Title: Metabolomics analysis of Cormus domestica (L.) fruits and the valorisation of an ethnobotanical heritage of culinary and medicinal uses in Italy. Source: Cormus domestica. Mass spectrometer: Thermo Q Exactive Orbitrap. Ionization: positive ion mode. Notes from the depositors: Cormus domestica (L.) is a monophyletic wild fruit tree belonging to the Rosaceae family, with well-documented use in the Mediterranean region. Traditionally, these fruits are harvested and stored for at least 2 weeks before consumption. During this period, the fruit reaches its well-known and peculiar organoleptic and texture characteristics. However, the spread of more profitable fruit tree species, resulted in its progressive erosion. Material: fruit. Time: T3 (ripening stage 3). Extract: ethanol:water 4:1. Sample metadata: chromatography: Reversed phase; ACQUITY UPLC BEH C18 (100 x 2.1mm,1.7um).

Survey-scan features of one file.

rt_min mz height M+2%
4.91 211.0936 2.1e6 -
4.91 297.1672 9.2e5 -
4.92 253.1408 3.6e6 -
4.93 251.0888 6.5e6 -
4.93 437.2354 5.0e6 -
4.93 274.1647 3.6e6 -
4.93 229.1070 1.9e6 -
4.93 432.2801 3.1e6 -
4.93 246.1335 2.4e6 -
4.93 415.2535 1.0e6 -
4.94 134.9963 5.1e6 -
4.94 292.2306 2.1e6 -
4.94 451.2147 1.6e6 -
4.94 446.2593 1.4e6 -
4.94 465.1940 1.4e6 -
4.94 303.2216 9.8e5 -
4.94 311.1939 2.5e6 -
4.94 143.0337 1.4e6 -
4.94 460.2385 1.4e6 -
4.94 257.1857 1.3e6 -
4.94 153.0336 1.2e6 -
4.95 411.1624 9.7e5 -
4.96 114.0913 5.6e6 -
4.96 257.1721 1.8e6 -
4.96 260.2331 1.8e6 -
4.96 253.1311 1.3e6 -
4.96 451.3252 1.0e6 -
4.97 309.1307 1.9e6 -
4.97 353.1568 1.3e6 -
4.98 251.1252 4.8e6 -
4.98 211.1329 2.4e6 -
4.98 471.3538 1.1e6 -
4.98 246.1698 9.3e5 -
4.98 274.2011 1.4e6 -
4.98 181.1221 1.1e6 -
4.98 266.1596 1.0e6 -
4.98 479.3200 9.4e5 -
4.99 294.1910 4.3e6 -
4.99 287.0890 1.5e6 -
4.99 142.1225 1.1e6 -
4.99 210.1099 7.0e6 -
4.99 170.1174 5.9e6 -
4.99 188.1280 3.4e6 -
4.99 277.1045 2.5e6 -
4.99 255.1223 1.9e6 -
4.99 415.1935 1.1e6 -
4.99 291.1201 1.0e6 -
4.99 202.1436 9.8e5 -
5.00 400.2175 3.8e6 -
5.00 143.0337 1.5e6 -
5.00 375.1986 1.0e6 -
5.00 593.2198 9.9e5 -
5.01 209.0781 2.1e6 -
5.01 127.0752 1.9e6 -
5.01 597.1424 1.5e6 -
5.01 187.0964 1.4e6 -
5.01 131.0337 1.4e6 -
5.01 195.0652 1.2e6 -
5.01 221.1143 1.0e6 -
5.01 163.0388 1.8e6 -
5.01 203.0473 1.5e6 -
5.01 225.0287 9.3e5 -
5.02 279.1202 7.8e6 -
5.02 173.9847 2.1e6 -
5.02 257.1382 1.5e6 -
5.03 291.0974 4.7e6 -
5.03 302.1961 3.0e6 -
5.03 313.0793 2.2e6 -
5.03 249.1104 1.4e6 -
5.03 265.1045 2.6e6 -
5.03 457.1102 1.4e6 -
5.03 207.1378 1.1e6 -
5.03 288.1804 1.1e6 -
5.04 111.1167 2.1e6 -
5.04 273.0756 1.2e6 -
5.04 167.1067 9.0e5 -
5.05 313.1620 6.6e6 -
5.05 366.2120 3.1e6 -
5.05 133.1010 1.6e6 -
5.05 143.0337 1.5e6 -
5.05 187.1327 8.0e6 -
5.05 151.1116 2.8e6 -
5.05 387.1414 1.1e6 -
5.05 267.1677 1.0e6 -
5.06 285.1307 5.4e6 -
5.06 563.2096 5.1e6 6
5.06 331.1538 1.4e6 -
5.06 274.2011 1.6e6 -
5.06 211.1327 1.5e6 -
5.07 251.1252 5.5e6 -
5.07 307.1150 1.1e6 -
5.07 277.1045 1.1e6 -
5.07 127.1116 1.0e6 -
5.07 325.1619 1.0e6 -
5.08 435.1283 1.2e6 -
5.08 196.0027 2.9e6 -
5.09 434.2018 5.2e6 -
5.09 237.1096 2.3e6 -
5.09 438.0851 1.5e6 -
5.09 299.1828 1.2e6 -
5.10 455.1310 9.7e5 -
5.11 264.1440 4.2e6 -
5.11 257.0419 1.4e6 -
5.11 115.0388 1.7e6 -
5.12 219.1015 1.3e6 -
5.12 225.1097 1.1e6 -
5.12 173.1534 6.8e6 -
5.12 341.1568 4.1e6 -
5.12 155.1428 2.3e6 -
5.12 162.9914 1.5e6 -
5.12 137.1323 1.3e6 -
5.12 191.1640 1.2e6 -
5.12 357.1517 1.1e6 -
5.13 134.9963 5.3e6 -
5.13 279.1201 3.3e6 -
5.13 143.0337 1.4e6 -
5.13 355.1724 1.4e6 -
5.13 331.1724 1.1e6 -
5.13 295.1151 1.1e6 -
5.13 136.9894 2.2e6 -
5.13 290.1960 1.5e6 -
5.13 274.1647 1.1e6 -
5.13 146.0598 1.1e6 -
5.13 302.1960 9.4e5 -
5.14 283.1514 4.6e6 -
5.14 278.2113 4.5e6 -
5.14 405.1727 1.9e6 -
5.14 253.1407 1.3e6 -
5.14 379.0996 1.2e6 -
5.15 137.0959 1.6e6 -
5.15 374.1441 9.0e5 -
5.15 223.0938 8.5e6 -
5.15 218.1384 2.8e6 -
5.15 197.1171 2.4e6 -
5.15 215.1278 1.4e6 -
5.15 390.2360 1.1e6 -
5.16 239.0887 1.8e6 -
5.16 201.1120 1.3e6 -
5.16 246.1698 1.3e6 -
5.16 294.1910 5.2e6 -
5.16 481.2615 3.5e6 -
5.16 476.3061 2.7e6 -
5.16 266.1596 1.3e6 -
5.17 495.2409 1.7e6 -
5.17 279.1701 1.2e6 -
5.17 490.2854 1.2e6 -
5.17 287.0889 1.2e6 -
5.17 509.2201 1.6e6 -
5.18 457.1100 1.6e6 -
5.18 273.0755 1.6e6 -
5.18 504.2646 1.1e6 -
5.19 345.1517 1.8e6 -
5.19 299.1827 1.1e6 -
5.19 309.1306 2.4e6 -
5.19 253.1043 1.5e6 -
5.19 419.2248 1.2e6 -
5.20 169.0857 3.3e6 -
5.20 517.2250 2.2e6 -
5.20 297.1307 1.8e6 -
5.20 153.1272 1.1e6 -
5.20 207.0987 1.3e6 -
5.20 171.1377 1.1e6 -
5.21 579.1706 1.4e6 -
5.21 411.1986 1.3e6 -
5.21 227.1276 3.4e6 -
5.21 255.1564 2.1e6 -
5.21 389.2166 1.0e6 -
5.22 167.1065 7.0e6 -
5.22 364.1963 3.5e6 -
5.22 249.1096 3.3e6 -
5.22 121.1010 2.6e6 -
5.22 141.0908 2.0e6 -
5.22 520.3466 1.3e6 -
5.22 202.1436 1.3e6 -
5.22 127.0752 1.3e6 -
5.22 209.1534 1.2e6 -
5.24 143.0337 1.4e6 -
5.24 172.1330 1.1e6 -
5.25 213.1093 4.0e6 -
5.25 357.1517 1.4e6 -
5.25 461.1989 1.0e6 -
5.26 109.1011 6.2e6 -
5.26 262.1647 2.2e6 -
5.26 127.1116 2.2e6 -
5.26 324.2015 1.1e6 -
5.26 290.1960 4.9e6 -
5.26 279.1701 1.4e6 -
5.27 285.1307 4.5e6 -
5.27 419.2248 1.2e6 -
5.27 337.1619 1.0e6 -
5.27 265.1408 1.0e6 -
5.29 253.1044 1.9e6 -
5.29 197.1171 3.5e6 -
5.29 219.0988 2.2e6 -
5.29 491.3200 1.3e6 -
5.29 281.0994 1.2e6 -
5.30 295.1515 1.6e6 -
5.30 523.3463 1.5e6 -
5.30 469.3382 1.0e6 -
5.31 313.1620 7.9e6 -
